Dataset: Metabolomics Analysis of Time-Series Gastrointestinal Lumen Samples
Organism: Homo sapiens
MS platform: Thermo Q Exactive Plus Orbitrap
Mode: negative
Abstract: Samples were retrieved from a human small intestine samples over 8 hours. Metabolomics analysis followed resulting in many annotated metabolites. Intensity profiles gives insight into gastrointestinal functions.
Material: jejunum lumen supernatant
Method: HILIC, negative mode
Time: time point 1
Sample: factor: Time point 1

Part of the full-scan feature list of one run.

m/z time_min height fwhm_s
316.7372 1.33 3.8e6 3
318.7355 1.33 1.7e6 3
100.9320 1.33 1.5e6 4
327.9046 1.33 1.2e6 2
100.9318 1.35 3.4e6 3
325.1824 1.36 5.6e6 4
68.9940 1.37 1.6e6 1
311.1669 1.38 1.0e7 3
112.9837 1.38 7.3e6 2
297.1513 1.40 4.6e6 2
242.1746 1.41 3.8e6 2
144.9216 1.42 9.4e5 2
100.9318 1.43 3.4e6 4
91.0019 1.43 8.7e5 4
116.9267 1.43 6.5e5 5
115.9189 1.44 1.7e6 11
144.9216 1.44 9.6e5 2
116.9267 1.48 6.1e5 1
91.0019 1.49 9.0e5 4
187.0958 1.50 5.0e6 2
165.0175 1.50 7.2e5 2
181.9900 1.50 6.5e5 1
214.1432 1.51 7.3e5 2
61.9867 1.53 9.8e5 5
186.1118 1.53 2.7e6 1
94.0281 1.53 6.8e5 1
116.9267 1.54 6.1e5 3
61.9867 1.55 1.3e6 4
213.0501 1.55 2.0e6 2
116.9267 1.61 7.0e5 6
179.0557 1.62 1.6e6 3
144.9216 1.63 8.2e5 7
116.9267 1.66 6.6e5 2
144.9216 1.68 8.3e5 8
91.0019 1.71 9.3e5 9
129.0175 1.71 1.8e6 5
115.0019 1.75 1.1e6 2
129.0175 1.77 2.0e6 1
115.0019 1.78 1.2e6 1
115.0019 1.79 1.2e6 2
91.0019 1.83 8.8e5 7
144.9216 1.86 7.8e5 5
116.9267 1.88 6.9e5 7
137.0338 1.89 3.4e6 3
91.0019 1.90 8.5e5 2
144.9216 1.91 8.3e5 2
144.9216 1.95 8.5e5 2
91.0019 1.95 9.0e5 3
169.8323 1.99 1.1e6 13
91.0019 1.99 8.7e5 2
132.8660 2.00 8.1e5 8
134.8634 2.00 6.3e5 6
167.8349 2.00 9.0e5 16
171.8298 2.00 5.7e5 10
144.9216 2.00 8.0e5 3
219.0494 2.02 3.3e6 7
209.0206 2.02 1.2e6 7
115.9189 2.04 1.6e6 27
144.9216 2.06 8.9e5 4
116.9267 2.07 7.5e5 6
91.0019 2.08 8.9e5 2
144.9216 2.09 9.1e5 2
271.1650 2.09 7.2e5 5
116.9267 2.12 6.8e5 10
110.9740 2.12 1.3e6 2
144.9216 2.12 9.3e5 6
61.9866 2.17 2.3e6 2
61.9867 2.18 4.5e6 1
207.0494 2.19 6.9e5 5
61.9866 2.19 1.1e7 1
61.9866 2.21 3.0e7 2
91.0019 2.21 9.3e5 5
221.8731 2.22 8.2e5 11
248.9204 2.22 7.9e5 12
223.8708 2.22 6.2e5 11
243.8978 2.23 3.9e6 11
146.9641 2.23 3.1e6 12
61.9867 2.24 5.3e7 1
161.9118 2.25 1.7e6 4
91.0019 2.25 9.7e5 4
61.9866 2.26 6.2e7 2
241.8975 2.26 1.8e6 9
248.8922 2.26 1.7e6 8
250.8903 2.26 7.4e5 8
245.8933 2.26 1.4e6 11
61.9867 2.31 5.7e7 3
134.8928 2.31 9.9e5 8
207.0494 2.34 9.1e5 5
91.0019 2.34 9.0e5 1
161.0437 2.34 3.0e6 5
61.9867 2.35 2.5e7 3
144.9216 2.38 8.3e5 12
147.0281 2.38 1.9e6 1
91.0019 2.38 8.9e5 3
144.9217 2.39 8.9e5 2
147.0281 2.41 2.8e6 2
116.9267 2.41 6.4e5 8
115.9189 2.42 1.5e6 5
183.0049 2.42 1.1e6 6
61.9867 2.44 1.8e6 1
